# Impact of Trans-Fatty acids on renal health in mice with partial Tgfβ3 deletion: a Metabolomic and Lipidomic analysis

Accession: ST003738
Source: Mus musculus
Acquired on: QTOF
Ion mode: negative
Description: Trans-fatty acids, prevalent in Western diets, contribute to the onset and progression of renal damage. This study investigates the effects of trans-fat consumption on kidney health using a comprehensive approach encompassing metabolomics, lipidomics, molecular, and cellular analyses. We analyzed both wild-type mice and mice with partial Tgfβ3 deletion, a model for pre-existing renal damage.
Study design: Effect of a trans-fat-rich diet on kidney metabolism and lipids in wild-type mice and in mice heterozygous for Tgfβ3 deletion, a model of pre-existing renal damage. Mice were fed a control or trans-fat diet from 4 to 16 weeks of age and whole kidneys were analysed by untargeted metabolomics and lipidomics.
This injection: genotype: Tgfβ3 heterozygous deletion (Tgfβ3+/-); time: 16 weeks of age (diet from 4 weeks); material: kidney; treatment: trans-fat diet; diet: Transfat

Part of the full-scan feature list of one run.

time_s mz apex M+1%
131 303.233 6.4e3 21
132 538.315 4.0e3 -
134 588.331 3.1e4 33
134 564.331 2.7e4 -
134 528.309 4.1e3 -
135 337.206 2.2e4 18
135 544.268 6.2e3 31
138 524.279 5.0e4 27
141 500.279 1.0e5 25
141 476.279 1.1e4 25
141 568.266 5.3e3 31
144 612.331 1.5e4 35
144 381.232 1.2e4 20
144 452.278 3.8e3 26
146 565.334 7.7e3 24
147 504.310 4.2e3 34
148 425.258 6.2e3 22
149 252.997 4.4e3 -
150 483.273 7.0e3 24
152 339.201 7.1e4 19
154 509.289 6.2e3 32
154 206.988 3.9e3 -
157 452.279 2.4e4 25
158 656.378 3.7e3 41
159 736.138 6.6e3 52
164 540.332 6.2e4 27
164 480.310 1.0e4 26
168 496.268 4.4e3 -
169 526.294 7.7e3 29
169 321.211 6.1e3 23
176 608.357 4.6e3 40
177 206.988 4.0e3 -
178 478.295 3.9e4 26
182 685.402 5.8e3 37
183 498.192 4.0e3 31
187 567.350 6.3e3 21
191 566.347 2.0e4 -
192 436.284 8.9e3 24
194 474.192 7.2e3 25
194 642.399 6.0e3 38
197 522.284 1.0e4 26
203 599.320 1.2e4 32
207 474.192 5.2e3 -
209 526.352 6.4e3 -
209 480.310 5.9e3 30
214 462.299 1.3e4 28
219 471.255 4.5e3 28
220 500.208 1.3e4 29
220 490.179 5.2e3 -
228 327.233 1.7e4 26
228 610.372 8.5e3 31
230 480.310 5.0e4 25
233 303.233 2.7e4 20
233 490.178 5.1e3 34
233 471.254 4.2e3 -
234 279.233 7.5e3 20
234 415.210 4.2e3 27
234 456.182 3.3e3 -
239 508.341 3.7e3 38
242 568.363 2.8e4 33
245 524.300 2.0e4 28
264 391.209 9.0e3 21
264 417.208 6.9e3 19
264 255.233 6.7e3 21
264 432.182 6.2e3 30
264 446.162 5.3e3 25
264 401.164 4.6e3 23
265 389.213 4.3e3 22
279 329.249 5.9e3 30
279 464.315 5.7e3 34
282 206.988 3.9e3 -
294 472.177 4.9e3 32
295 417.224 8.4e3 24
295 458.198 6.1e3 31
295 443.223 6.1e3 25
295 427.179 4.8e3 34
296 281.249 1.3e4 19
296 415.228 4.1e3 22
299 502.224 1.6e4 25
299 492.195 6.4e3 39
299 473.273 6.2e3 29
332 465.305 6.2e4 27
344 270.971 3.8e3 -
355 355.029 1.1e4 -
375 445.239 4.4e3 25
375 429.195 3.4e3 26
376 419.240 4.8e3 27
376 474.193 3.4e3 28
377 283.265 6.6e3 18
377 460.213 3.7e3 30
396 356.030 3.4e3 -
398 206.988 4.1e3 -
410 224.965 4.3e3 -
466 281.010 8.4e3 -
482 206.988 4.0e3 -
505 532.022 4.6e3 -
532 458.003 7.4e3 -
532 328.956 3.9e3 -
536 373.954 8.9e3 -
540 447.975 3.8e3 -
549 254.937 3.7e3 -
552 375.951 4.3e3 -
565 556.218 1.9e4 33
565 521.323 1.6e4 32
565 519.328 4.9e3 32
565 576.275 4.9e3 36
566 547.323 4.1e4 32
566 566.247 2.2e4 34
566 994.936 1.0e4 22
567 533.343 4.2e3 36
567 930.940 3.7e3 23
577 158.979 3.5e3 -
592 174.956 1.3e4 -
598 355.029 1.0e4 -
599 255.010 3.4e3 -
601 252.997 3.7e3 -
602 776.499 2.9e4 42
603 281.010 7.4e3 -
609 904.600 1.4e4 56
629 329.030 4.5e3 29
647 294.994 4.9e3 -
647 299.936 3.4e3 -
652 922.610 4.5e3 55
666 1068.668 6.7e3 60
678 778.515 3.8e4 42
682 906.616 2.1e4 53
686 813.537 4.5e3 56
687 745.551 5.6e4 42
694 817.501 3.4e3 -
697 116.929 7.9e3 -
699 447.975 4.2e3 -
700 793.502 3.8e3 -
701 769.502 7.1e3 52
708 733.549 4.8e3 49
718 458.003 8.0e3 -
723 328.956 4.0e3 -
724 375.951 4.6e3 -
728 373.954 1.1e4 -
728 744.563 5.8e3 -
732 580.495 2.3e4 38
732 679.411 3.5e3 40
735 254.937 4.0e3 -
747 774.529 7.0e3 -
748 383.983 2.6e4 -
750 309.963 8.2e3 -
751 815.553 3.0e4 44
751 878.514 3.7e3 -
752 747.569 4.8e5 41
752 883.539 7.5e3 -
752 892.488 6.4e3 86
753 687.545 1.3e4 40
753 220.976 3.9e3 -
753 799.531 3.7e3 -
753 737.535 3.6e3 -
754 264.966 4.6e3 -
755 884.543 3.8e3 -
757 819.515 4.3e3 -
757 606.039 3.6e3 -
759 775.532 3.5e3 -
761 736.492 1.2e4 45
761 760.492 4.3e3 54
766 384.984 7.1e3 -
766 712.492 3.5e3 44
767 795.518 3.7e3 -
769 771.518 1.4e4 42
774 881.518 4.1e3 52
776 532.021 5.1e3 -
778 750.529 5.4e3 45
779 385.981 4.2e3 -
785 857.518 1.3e4 51
785 848.545 7.9e3 54
786 833.520 5.3e3 53
788 824.544 7.2e3 53
791 719.487 6.5e3 -
796 800.544 1.9e4 46
796 786.508 1.1e4 48
796 125.873 7.0e3 -
802 688.492 3.3e3 -
804 808.549 1.0e4 47
806 681.427 1.4e4 42
806 773.581 8.9e3 49
806 671.398 7.7e3 39
806 874.560 7.5e3 -
806 599.501 4.8e3 31
806 536.505 4.4e3 43
807 582.511 8.1e4 36
807 572.481 4.6e3 37
810 875.563 4.2e3 -
818 845.535 3.8e3 31
819 127.870 5.0e3 -
821 776.546 1.0e5 40
823 844.532 7.2e3 -
823 830.496 6.4e3 59
824 762.509 7.8e4 43
824 745.502 1.6e4 46
824 859.533 5.7e3 51
825 760.549 4.5e3 46
827 744.497 4.5e3 -
829 714.508 3.0e4 44
830 918.547 1.1e4 55
